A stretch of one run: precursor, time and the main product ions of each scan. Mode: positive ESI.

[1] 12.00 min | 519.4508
[80.9480,15]|[87.0442,15]|[90.9766,17]|[117.0910,3]|[129.9880,4]|[158.9637,5]|[162.9977,13]|[216.9230,17]|[226.9533,3]|[230.9859,3]|[299.0592,4]|[385.1797,47]|[477.3756,3]|[519.4501,100]

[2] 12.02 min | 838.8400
[87.0442,7]|[90.9767,30]|[158.9643,45]|[226.9517,100]|[294.9374,5]|[362.9265,25]|[430.9135,20]

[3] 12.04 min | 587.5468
[80.9482,1]|[81.0313,1]|[87.0442,11]|[90.9767,3]|[117.0911,1]|[158.9644,1]|[162.9977,1]|[216.9231,3]|[226.9517,2]|[283.2625,1]|[385.1786,23]|[453.1660,6]|[587.5488,100]

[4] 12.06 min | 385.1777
[87.9770,1]|[90.9765,2]|[107.9668,2]|[147.0143,2]|[181.9492,3]|[226.9901,1]|[255.1204,1]|[263.1449,2]|[324.3268,9]|[325.3286,2]|[385.1789,100]

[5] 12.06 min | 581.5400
[195.9701,7]|[210.1845,8]|[224.0260,6]|[242.9248,32]|[263.9585,19]|[281.2949,12]|[282.2788,100]|[299.3040,14]|[331.9443,22]|[414.1417,6]|[537.5360,12]

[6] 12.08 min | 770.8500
[90.9767,31]|[158.9642,46]|[226.9517,100]|[227.9557,4]|[294.9379,5]|[362.9266,23]|[430.9144,12]

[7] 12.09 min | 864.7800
[90.9767,2]|[127.0938,1]|[158.9654,2]|[226.9522,2]|[320.8680,2]|[527.4555,46]|[528.4584,17]|[794.7705,2]|[864.7890,100]

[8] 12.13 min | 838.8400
[87.0441,5]|[90.9767,29]|[158.9642,47]|[226.9517,100]|[227.9553,5]|[294.9386,5]|[362.9266,27]|[430.9134,24]

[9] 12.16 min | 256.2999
[80.9479,3]|[87.9770,3]|[89.0595,1]|[90.9769,1]|[104.0085,2]|[120.9873,5]|[129.9874,2]|[219.8239,1]|[239.1505,1]|[256.2997,100]

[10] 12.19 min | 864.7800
[90.9765,5]|[111.1280,4]|[158.9636,4]|[226.9528,7]|[252.8750,4]|[278.2553,3]|[527.4537,42]|[528.4587,15]|[575.3395,4]|[583.7985,4]|[864.7889,100]

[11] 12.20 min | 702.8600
[90.9767,35]|[158.9642,47]|[226.9517,100]|[227.9550,3]|[294.9384,4]|[362.9262,19]|[430.9142,5]

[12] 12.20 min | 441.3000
[87.0442,7]|[90.9769,9]|[129.9875,10]|[146.8569,5]|[170.0303,10]|[259.9764,6]|[304.9748,5]|[337.3728,6]|[370.3624,5]|[400.2054,9]|[401.2836,6]|[441.2962,100]

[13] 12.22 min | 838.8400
[87.0443,5]|[90.9767,30]|[158.9642,42]|[226.9516,100]|[227.9553,4]|[294.9386,6]|[362.9262,27]|[430.9143,23]

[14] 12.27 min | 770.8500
[90.9767,33]|[158.9642,48]|[226.9517,100]|[227.9550,4]|[294.9377,4]|[362.9268,24]|[430.9135,10]

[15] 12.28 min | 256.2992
[80.9479,5]|[87.9771,6]|[91.9271,1]|[104.0082,1]|[120.9872,6]|[129.9876,2]|[189.2137,1]|[256.2997,100]

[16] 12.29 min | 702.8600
[90.9767,36]|[158.9641,50]|[226.9516,100]|[227.9556,5]|[294.9380,5]|[362.9266,20]|[430.9135,5]

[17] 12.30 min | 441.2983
[87.0439,13]|[90.9767,7]|[91.9250,4]|[129.9873,5]|[170.0301,15]|[315.1599,3]|[373.1619,4]|[377.1845,4]|[400.2048,4]|[401.2829,4]|[441.2968,100]

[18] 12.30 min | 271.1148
[90.9767,4]|[124.0868,3]|[133.9871,2]|[135.0029,56]|[148.0864,7]|[149.0713,3]|[162.9980,17]|[184.0858,2]|[225.1091,4]|[230.0894,2]|[230.1400,37]|[231.1244,15]|[254.2473,10]|[271.1147,100]

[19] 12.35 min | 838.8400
[90.9767,28]|[158.9642,44]|[226.9517,100]|[227.9547,3]|[294.9384,5]|[362.9265,24]|[430.9140,20]

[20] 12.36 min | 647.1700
[90.9769,6]|[101.9076,4]|[102.1235,5]|[357.9385,5]|[369.2268,5]|[528.7000,5]|[647.1667,100]

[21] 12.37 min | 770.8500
[90.9767,37]|[158.9642,50]|[226.9517,100]|[227.9549,4]|[294.9377,5]|[362.9267,21]|[430.9137,12]

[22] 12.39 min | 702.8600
[90.9767,37]|[158.9641,51]|[226.9516,100]|[227.9547,4]|[294.9383,4]|[362.9265,18]|[430.9141,5]

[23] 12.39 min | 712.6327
[90.9767,1]|[91.9266,2]|[95.0853,1]|[170.0305,1]|[226.9512,2]|[310.3849,1]|[371.1662,2]|[431.3607,28]|[432.3631,6]|[457.3771,22]|[458.3790,10]|[712.6323,100]

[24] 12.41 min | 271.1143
[90.9766,3]|[124.0868,4]|[135.0028,51]|[148.0868,8]|[149.0712,3]|[162.9980,14]|[184.8887,3]|[189.1133,2]|[215.0513,2]|[225.1102,8]|[230.1401,49]|[231.1240,19]|[254.2481,7]|[271.1147,100]

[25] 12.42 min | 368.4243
[80.9480,4]|[90.9768,19]|[107.9666,6]|[147.0140,4]|[158.9642,5]|[324.3259,63]|[368.4253,100]

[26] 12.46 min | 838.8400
[87.0442,5]|[90.9767,24]|[158.9642,43]|[226.9517,100]|[227.9553,5]|[294.9388,5]|[362.9264,27]|[430.9140,21]

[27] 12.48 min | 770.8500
[90.9767,35]|[158.9643,49]|[226.9517,100]|[227.9553,4]|[294.9386,5]|[362.9268,24]|[430.9138,10]

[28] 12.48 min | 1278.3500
[91.0575,82]|[167.0553,62]|[221.0843,21]|[225.0430,55]|[226.9519,27]|[239.0951,85]|[240.0952,22]|[285.0085,23]|[299.0611,100]|[300.0615,37]|[301.0588,20]|[355.0707,57]|[356.0711,35]|[359.0295,44]

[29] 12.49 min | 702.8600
[90.9767,35]|[158.9642,50]|[226.9517,100]|[227.9551,4]|[294.9383,5]|[362.9267,18]|[430.9138,6]

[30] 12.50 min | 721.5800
[87.0442,59]|[90.9768,7]|[117.0910,4]|[158.9643,4]|[226.9520,9]|[347.2920,4]|[397.2745,100]|[398.2785,29]|[721.5807,63]

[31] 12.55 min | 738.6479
[457.3763,54]|[458.3797,16]|[738.6483,100]

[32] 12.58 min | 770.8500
[90.9767,36]|[158.9642,48]|[226.9516,100]|[227.9548,4]|[294.9374,4]|[362.9265,21]|[430.9135,11]

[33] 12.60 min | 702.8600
[87.0442,3]|[90.9767,36]|[158.9642,51]|[226.9516,100]|[227.9550,5]|[294.9378,5]|[362.9263,19]|[430.9128,5]

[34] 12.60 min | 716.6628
[109.1012,7]|[154.1226,100]|[155.1264,9]|[171.1492,88]|[172.1526,8]|[418.3659,6]|[435.3943,26]|[436.3974,7]

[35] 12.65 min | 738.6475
[457.3765,47]|[458.3794,15]|[738.6483,100]

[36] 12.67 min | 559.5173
[90.9770,1]|[135.0025,1]|[192.8960,1]|[226.9524,1]|[265.9634,1]|[296.2943,1]|[357.1481,1]|[377.2976,1]|[470.7502,1]|[519.2603,18]|[559.5176,100]

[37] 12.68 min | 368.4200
[80.9480,4]|[90.9767,16]|[104.0086,2]|[107.9667,4]|[147.0139,3]|[158.9642,4]|[324.3259,47]|[368.4251,100]

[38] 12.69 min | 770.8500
[90.9766,38]|[158.9641,49]|[226.9516,100]|[227.9547,5]|[294.9392,3]|[362.9263,19]|[430.9133,10]

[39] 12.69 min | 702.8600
[87.0442,4]|[90.9767,34]|[158.9641,46]|[226.9516,100]|[227.9549,5]|[294.9383,5]|[362.9264,19]|[430.9141,5]

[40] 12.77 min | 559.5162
[90.9768,2]|[135.0022,2]|[158.9641,1]|[519.2608,47]|[559.5178,100]

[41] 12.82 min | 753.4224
[87.0441,12]|[90.9765,4]|[685.4359,100]|[686.4394,68]

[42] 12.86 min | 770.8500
[90.9767,37]|[158.9641,48]|[226.9516,100]|[227.9549,5]|[294.9380,3]|[362.9264,22]|[430.9138,10]

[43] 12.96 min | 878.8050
[90.9764,2]|[158.9644,3]|[226.9519,7]|[270.9865,3]|[329.0281,3]|[541.4691,18]|[542.4754,10]|[555.2194,9]|[569.5000,20]|[570.5042,10]|[583.2512,10]|[811.4608,44]|[812.4647,3]|[878.8049,100]

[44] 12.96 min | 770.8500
[90.9766,39]|[158.9641,47]|[226.9515,100]|[227.9545,4]|[294.9386,4]|[362.9264,24]|[430.9135,10]

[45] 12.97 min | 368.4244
[80.9481,1]|[87.9769,3]|[90.9767,17]|[104.0082,2]|[107.9667,4]|[147.0141,3]|[158.9643,4]|[324.3260,42]|[368.4251,100]

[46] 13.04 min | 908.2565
[91.0574,100]|[167.0555,53]|[225.0433,39]|[226.9517,60]|[239.0948,64]|[285.0082,34]|[299.0610,61]|[300.0611,34]|[355.0704,45]|[356.0695,34]|[357.0669,29]|[359.0284,68]|[360.0291,39]|[361.0248,37]

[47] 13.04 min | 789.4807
[87.0441,3]|[90.9766,9]|[107.9669,3]|[158.9644,11]|[226.9525,16]|[325.2344,11]|[353.2657,8]|[551.2487,4]|[563.4641,100]|[564.4694,48]|[789.4784,9]

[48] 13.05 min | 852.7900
[90.9768,15]|[107.9666,20]|[158.9642,14]|[175.9544,4]|[216.9229,7]|[226.9516,24]|[243.9406,13]|[484.5404,4]|[515.4587,23]|[516.4592,5]|[569.5035,23]|[570.5042,7]|[614.8260,4]|[852.7903,100]

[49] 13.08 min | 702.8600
[90.9766,35]|[158.9641,45]|[226.9516,100]|[227.9549,4]|[294.9382,6]|[362.9264,22]|[430.9135,6]

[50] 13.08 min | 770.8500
[90.9766,28]|[158.9641,40]|[226.9516,100]|[227.9550,4]|[294.9380,5]|[362.9263,25]|[430.9137,13]

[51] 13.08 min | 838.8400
[90.9766,29]|[158.9640,36]|[220.9347,6]|[226.9515,100]|[227.9548,3]|[288.9215,8]|[294.9381,6]|[350.8928,6]|[362.9263,37]|[418.8781,4]|[430.9136,30]

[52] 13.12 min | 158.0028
[78.9972,11]|[97.0076,43]|[106.9919,47]|[117.9595,4]|[125.0025,100]|[128.9506,8]|[135.9453,4]|[146.9613,5]|[148.0184,4]

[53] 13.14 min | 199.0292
[78.9972,5]|[88.9685,8]|[97.0076,17]|[106.9920,51]|[125.0025,100]|[125.9610,5]|[128.9507,42]|[135.9453,16]|[146.9613,28]|[153.9559,9]|[158.0029,49]|[158.9613,14]|[176.0134,28]|[176.9708,6]

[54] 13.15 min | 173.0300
[99.0033,11]|[122.0192,64]|[132.0035,22]|[150.0142,100]|[151.0180,4]|[173.0301,4]

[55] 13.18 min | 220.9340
[90.9767,52]|[91.0543,8]|[111.9684,14]|[119.0492,22]|[135.0438,7]|[139.9632,13]|[156.9742,6]|[157.9740,15]|[163.0391,11]|[174.9849,100]|[175.9844,6]|[178.1227,26]|[198.0012,40]|[198.0185,8]

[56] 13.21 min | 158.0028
[78.9972,11]|[88.9684,4]|[90.9477,4]|[97.0076,41]|[106.9919,47]|[107.9503,4]|[125.0025,100]|[125.9609,5]|[128.9506,21]|[135.9453,10]|[146.9613,14]|[148.0184,3]|[153.9559,7]

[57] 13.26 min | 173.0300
[99.0033,11]|[122.0192,65]|[132.0036,22]|[148.9770,5]|[150.0142,100]|[151.0179,4]|[173.0301,3]

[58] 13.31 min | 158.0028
[78.9972,10]|[88.9685,6]|[90.9477,7]|[97.0076,40]|[106.9919,46]|[107.9503,5]|[125.0025,100]|[125.9609,7]|[128.9506,33]|[135.9453,16]|[146.9613,22]|[153.9559,11]

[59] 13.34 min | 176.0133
[88.9685,9]|[97.0077,23]|[106.9920,46]|[107.9504,6]|[125.0026,100]|[125.9610,8]|[128.9507,52]|[135.9454,22]|[146.9614,38]|[148.0185,6]|[149.0234,12]|[153.9560,15]|[158.0030,25]|[176.0135,16]

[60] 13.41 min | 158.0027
[78.9972,10]|[88.9684,8]|[90.9476,9]|[97.0076,41]|[106.9919,45]|[107.9503,7]|[114.9715,4]|[125.0024,100]|[125.9608,10]|[128.9506,43]|[135.9452,21]|[146.9612,29]|[153.9558,16]

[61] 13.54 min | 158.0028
[78.9972,9]|[88.9685,8]|[90.9477,9]|[97.0076,40]|[106.9919,46]|[107.9504,7]|[114.9715,3]|[125.0025,100]|[125.9609,10]|[128.9506,43]|[135.9453,21]|[146.9613,30]|[153.9559,16]

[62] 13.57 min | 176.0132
[88.9685,10]|[97.0076,23]|[106.9920,45]|[107.9504,7]|[125.0026,100]|[125.9610,10]|[128.9507,59]|[135.9454,27]|[146.9613,41]|[149.0234,12]|[153.9560,19]|[158.0030,24]|[158.9613,7]|[176.0134,15]

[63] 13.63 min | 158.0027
[78.9972,11]|[88.9685,7]|[90.9477,9]|[97.0076,42]|[106.9919,47]|[107.9504,6]|[114.9715,3]|[125.0025,100]|[125.9609,9]|[128.9506,40]|[135.9453,19]|[146.9612,28]|[153.9558,15]

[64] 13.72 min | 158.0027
[78.9972,10]|[88.9684,7]|[90.9476,8]|[97.0076,41]|[106.9919,46]|[107.9503,7]|[114.9714,3]|[125.0024,100]|[125.9609,9]|[128.9506,38]|[135.9452,19]|[146.9612,27]|[153.9558,14]

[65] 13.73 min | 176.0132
[88.9685,11]|[97.0076,23]|[106.9919,47]|[107.9504,7]|[125.0025,100]|[125.9609,11]|[128.9507,57]|[135.9453,25]|[146.9613,40]|[149.0233,10]|[153.9559,18]|[158.0029,24]|[158.9613,8]|[176.0132,15]

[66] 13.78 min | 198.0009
[97.0076,11]|[100.0756,3]|[106.9920,36]|[125.0025,78]|[126.9554,5]|[144.9661,4]|[156.9752,6]|[158.0029,43]|[174.9850,100]|[175.9842,6]|[176.0132,26]|[179.9899,4]|[198.0008,33]

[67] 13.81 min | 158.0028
[78.9972,10]|[88.9684,7]|[90.9477,8]|[97.0076,42]|[106.9919,47]|[107.9503,7]|[114.9715,3]|[125.0024,100]|[125.9609,9]|[128.9506,40]|[135.9452,19]|[146.9612,27]|[153.9558,14]

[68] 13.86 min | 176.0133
[88.9685,12]|[97.0077,24]|[106.9920,47]|[107.9504,8]|[125.0025,100]|[125.9610,10]|[128.9507,64]|[135.9454,26]|[146.9613,44]|[149.0234,10]|[153.9559,20]|[158.0029,26]|[158.9614,9]|[176.0133,15]

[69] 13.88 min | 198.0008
[97.0077,9]|[100.0757,3]|[106.9920,28]|[125.0026,60]|[126.9555,5]|[156.9752,6]|[158.0030,32]|[174.9850,100]|[175.9841,6]|[176.0132,19]|[179.9903,4]|[198.0009,34]

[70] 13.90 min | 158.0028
[78.9972,9]|[88.9685,6]|[90.9477,9]|[97.0076,41]|[106.9919,45]|[107.9503,6]|[114.9715,3]|[125.0025,100]|[125.9609,9]|[128.9507,40]|[135.9453,19]|[146.9613,26]|[153.9559,13]

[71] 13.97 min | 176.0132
[88.9685,11]|[97.0076,23]|[106.9919,46]|[107.9504,8]|[125.0025,100]|[125.9610,11]|[128.9507,62]|[135.9453,28]|[146.9613,45]|[149.0233,9]|[153.9559,21]|[158.0029,25]|[158.9613,9]|[176.0132,15]

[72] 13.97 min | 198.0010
[97.0076,6]|[106.9920,21]|[125.0025,44]|[126.9555,4]|[156.9751,7]|[158.0029,23]|[174.9849,100]|[175.9841,6]|[176.0131,12]|[179.9901,4]|[198.0008,35]

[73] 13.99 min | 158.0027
[78.9972,11]|[88.9685,7]|[90.9477,8]|[97.0076,42]|[106.9919,46]|[107.9504,7]|[114.9715,3]|[125.0025,100]|[125.9609,8]|[128.9507,37]|[135.9453,19]|[146.9613,26]|[153.9559,14]

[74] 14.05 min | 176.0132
[88.9685,12]|[97.0076,24]|[106.9919,48]|[107.9504,8]|[125.0025,100]|[125.9610,10]|[128.9507,62]|[135.9454,27]|[146.9613,43]|[149.0233,9]|[153.9559,20]|[158.0030,25]|[158.9613,9]|[176.0133,15]

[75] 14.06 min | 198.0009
[97.0076,5]|[100.0757,3]|[106.9920,20]|[125.0025,39]|[126.9555,3]|[156.9750,6]|[158.0029,22]|[174.9850,100]|[175.9841,6]|[176.0129,12]|[179.9902,4]|[198.0008,37]

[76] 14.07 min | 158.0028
[78.9972,9]|[88.9685,6]|[90.9477,7]|[97.0076,41]|[106.9919,47]|[107.9503,6]|[125.0025,100]|[125.9609,8]|[128.9506,36]|[135.9453,18]|[146.9613,25]|[153.9559,14]

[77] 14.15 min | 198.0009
[97.0076,7]|[100.0757,3]|[106.9919,20]|[125.0025,44]|[126.9554,3]|[156.9749,7]|[158.0029,22]|[174.9850,100]|[175.9841,6]|[176.0130,12]|[179.9903,4]|[198.0008,37]

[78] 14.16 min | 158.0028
[78.9972,9]|[88.9685,6]|[90.9477,7]|[97.0076,41]|[106.9920,46]|[107.9504,6]|[125.0025,100]|[125.9610,9]|[128.9507,35]|[135.9453,17]|[146.9613,24]|[153.9559,13]

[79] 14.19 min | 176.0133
[88.9685,11]|[97.0076,25]|[106.9919,48]|[107.9504,7]|[125.0025,100]|[125.9610,9]|[128.9507,55]|[135.9453,25]|[146.9613,38]|[149.0233,9]|[153.9559,18]|[158.0030,27]|[158.9613,8]|[176.0132,15]

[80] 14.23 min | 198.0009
[97.0077,5]|[100.0758,3]|[106.9920,19]|[125.0026,42]|[126.9555,3]|[156.9749,7]|[158.0030,20]|[174.9850,100]|[175.9841,6]|[176.0131,12]|[179.9902,4]|[198.0009,35]

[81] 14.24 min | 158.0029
[78.9972,11]|[88.9685,6]|[90.9477,7]|[97.0076,41]|[106.9919,46]|[107.9504,6]|[125.0025,100]|[125.9609,8]|[128.9506,33]|[135.9453,17]|[146.9613,22]|[153.9559,12]

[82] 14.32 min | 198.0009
[97.0077,6]|[100.0758,4]|[106.9920,23]|[125.0026,50]|[156.9749,7]|[158.0030,27]|[174.9850,100]|[175.9843,6]|[176.0133,16]|[179.9905,5]|[198.0009,34]

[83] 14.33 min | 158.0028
[78.9972,10]|[88.9685,6]|[90.9477,7]|[97.0076,41]|[106.9919,46]|[107.9504,5]|[125.0025,100]|[125.9609,7]|[128.9507,31]|[135.9453,15]|[146.9613,22]|[153.9559,12]

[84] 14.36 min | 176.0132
[78.9972,6]|[88.9685,8]|[97.0076,25]|[106.9919,47]|[125.0025,100]|[125.9609,9]|[128.9507,49]|[135.9453,21]|[146.9613,32]|[149.0233,8]|[153.9559,15]|[158.0029,25]|[158.9614,7]|[176.0132,15]

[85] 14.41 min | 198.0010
[97.0076,8]|[106.9919,26]|[125.0025,56]|[126.9555,3]|[156.9747,8]|[158.0029,29]|[174.9850,100]|[175.9840,6]|[176.0131,17]|[179.9906,4]|[198.0008,35]

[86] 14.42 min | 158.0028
[78.9972,9]|[88.9685,5]|[90.9477,6]|[97.0076,40]|[106.9919,45]|[107.9504,5]|[125.0025,100]|[125.9610,7]|[128.9507,28]|[135.9454,14]|[146.9613,20]|[153.9559,10]

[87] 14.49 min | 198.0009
[97.0077,8]|[100.0758,3]|[106.9920,32]|[125.0026,61]|[126.9554,3]|[156.9750,7]|[158.0030,33]|[174.9850,100]|[175.9841,6]|[176.0133,19]|[179.9903,4]|[198.0009,35]

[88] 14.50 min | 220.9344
[90.9767,100]|[91.0544,27]|[119.0492,97]|[135.0439,23]|[156.9740,4]|[163.0391,50]|[174.9849,86]|[178.1226,96]|[198.0012,33]

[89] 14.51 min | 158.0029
[78.9972,9]|[88.9685,5]|[90.9477,6]|[97.0076,40]|[106.9920,44]|[107.9504,4]|[125.0025,100]|[125.9609,6]|[128.9507,26]|[135.9453,13]|[146.9613,19]|[153.9559,10]

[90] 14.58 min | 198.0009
[97.0076,11]|[106.9920,33]|[125.0025,65]|[126.9555,3]|[156.9750,7]|[158.0030,35]|[174.9850,100]|[175.9842,7]|[176.0132,20]|[179.9902,4]|[198.0008,34]

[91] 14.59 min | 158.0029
[78.9972,9]|[88.9685,5]|[90.9477,5]|[97.0076,41]|[106.9919,45]|[107.9504,4]|[125.0025,100]|[125.9609,6]|[128.9507,26]|[135.9453,13]|[146.9613,18]|[153.9559,9]

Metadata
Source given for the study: environmental samples
Instrument: Q Exactive
Preparation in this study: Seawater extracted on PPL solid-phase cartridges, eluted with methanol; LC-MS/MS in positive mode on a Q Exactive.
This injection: method: positive mode; extract: PPL solid-phase extraction; material: seawater dissolved organic matter
Data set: Marine DOM Hawaii K-Bay Survey
Repository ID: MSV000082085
